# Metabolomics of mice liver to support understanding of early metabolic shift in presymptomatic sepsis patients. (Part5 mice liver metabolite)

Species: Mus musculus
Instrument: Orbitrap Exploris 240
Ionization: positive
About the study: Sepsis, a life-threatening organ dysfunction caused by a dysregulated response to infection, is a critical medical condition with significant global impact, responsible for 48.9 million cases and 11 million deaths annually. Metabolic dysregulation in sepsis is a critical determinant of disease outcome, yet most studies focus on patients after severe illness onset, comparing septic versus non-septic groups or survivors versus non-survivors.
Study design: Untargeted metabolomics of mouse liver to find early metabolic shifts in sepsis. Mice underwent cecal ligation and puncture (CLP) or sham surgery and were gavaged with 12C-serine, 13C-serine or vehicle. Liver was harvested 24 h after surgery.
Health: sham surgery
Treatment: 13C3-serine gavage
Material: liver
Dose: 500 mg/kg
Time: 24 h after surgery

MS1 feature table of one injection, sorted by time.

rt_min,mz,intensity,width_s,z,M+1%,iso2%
8.15,221.117,1.4e6,3,-,-,-
8.15,278.209,1.3e6,3,-,-,-
8.15,277.180,9.7e5,3,-,-,-
8.15,310.235,8.1e5,3,-,-,-
8.15,135.080,4.6e5,4,-,-,-
8.15,177.127,3.8e5,4,-,-,-
8.15,294.206,3.6e5,3,-,-,-
8.15,153.127,3.5e5,3,-,-,-
8.15,149.060,3.0e5,3,-,-,-
8.15,239.200,1.9e5,17,-,-,-
8.15,221.190,1.9e5,3,-,-,-
8.16,290.269,9.5e5,3,-,-,-
8.17,387.193,2.9e5,3,-,-,-
8.17,182.009,2.5e5,3,-,-,-
8.18,87.077,2.4e5,39,-,-,-
8.20,451.353,2.8e5,3,-,-,-
8.22,347.125,1.3e6,4,1,19,-
8.22,311.128,5.8e5,3,-,-,-
8.22,223.075,3.2e5,3,-,-,-
8.22,356.186,2.6e5,5,-,-,-
8.22,363.099,2.1e5,4,-,-,-
8.22,217.162,1.8e5,8,-,-,-
8.23,230.248,4.7e5,3,-,-,-
8.24,177.055,7.9e5,3,-,-,-
8.24,251.128,4.5e5,3,-,-,-
8.24,163.039,4.3e5,5,-,-,-
8.24,129.127,3.0e5,3,-,-,-
8.24,217.143,2.1e5,5,-,-,-
8.25,239.162,8.9e5,4,-,-,-
8.25,667.414,6.2e5,4,-,-,-
8.25,689.427,4.5e5,3,-,-,-
8.26,601.876,1.0e6,3,-,-,-
8.26,111.117,9.2e5,5,-,-,-
8.26,304.300,7.3e5,3,-,-,-
8.26,263.081,4.7e5,4,-,-,-
8.26,558.351,4.6e5,3,-,-,-
8.27,535.335,1.7e6,3,2,60,-
8.27,315.093,9.8e5,3,-,-,-
8.27,337.075,9.4e5,3,-,-,-
8.27,491.811,7.4e5,3,-,-,-
8.27,224.062,6.3e5,3,-,-,-
8.27,229.143,5.8e5,3,-,-,-
8.27,299.062,5.7e5,3,-,-,-
8.27,332.120,5.1e5,3,-,-,-
8.27,225.060,4.8e5,3,-,-,-
8.27,298.082,4.6e5,3,-,-,-
8.27,432.885,4.0e5,3,-,-,-
8.27,299.078,2.8e5,3,-,-,-
8.28,288.290,1.6e6,3,-,-,-
8.28,469.296,1.1e6,3,2,54,-
8.28,447.283,6.9e5,3,-,-,-
8.28,430.888,5.0e5,3,-,-,-
8.28,425.270,4.3e5,3,-,-,-
8.28,288.253,3.5e5,3,-,-,-
8.28,452.870,2.8e5,3,-,-,-
8.28,172.152,1.6e5,60,-,-,-
8.29,268.227,6.3e5,5,-,-,-
8.29,744.453,5.4e5,3,-,-,-
8.29,700.427,4.7e5,3,-,-,-
8.29,656.401,4.0e5,3,-,-,-
8.29,290.209,2.7e5,4,-,-,-
8.29,243.195,1.9e5,7,-,-,-
8.31,189.073,1.3e6,76,1,7,-
8.31,325.201,5.7e5,5,-,-,-
8.31,689.427,5.3e5,4,2,72,-
8.31,185.154,4.0e5,3,-,-,-
8.31,337.271,3.7e5,11,-,-,-
8.31,711.440,3.2e5,7,2,61,-
8.31,167.143,3.2e5,3,-,-,-
8.33,645.401,1.4e6,4,2,66,-
8.33,667.414,8.2e5,4,2,81,-
8.33,279.195,2.6e5,3,-,-,-
8.33,267.157,2.3e5,3,-,-,-
8.33,149.132,2.1e5,7,-,-,-
8.34,249.183,9.9e5,3,-,-,-
8.34,209.190,9.0e5,3,-,-,-
8.34,135.117,3.9e5,4,-,-,-
8.34,153.127,3.4e5,3,-,-,-
8.35,191.179,7.7e5,5,-,-,-
8.35,310.201,6.7e5,3,-,-,-
8.35,237.185,2.8e5,7,-,-,-
8.35,315.157,2.7e5,3,-,-,-
8.35,265.180,2.0e5,9,-,-,-
8.36,294.206,1.1e6,3,-,-,-
8.36,920.558,5.2e5,3,1,45,-
8.36,221.117,4.7e5,4,-,-,-
8.36,272.258,3.9e5,3,-,-,-
8.36,964.583,2.7e5,3,-,-,-
8.36,307.248,2.3e5,5,-,-,-
8.36,460.781,2.0e5,20,-,-,-
8.37,788.479,1.6e6,3,1,42,14
8.37,425.270,1.4e6,4,2,51,-
8.37,832.505,1.2e6,4,1,45,-
8.37,876.532,9.5e5,3,1,43,-
8.37,119.034,4.5e5,3,-,-,-
8.37,211.169,4.0e5,9,-,-,-
8.37,269.173,3.4e5,3,-,-,-
8.37,115.039,2.4e5,3,-,-,-
8.37,157.086,2.1e5,3,-,-,-
8.37,416.756,1.8e5,3,-,-,-
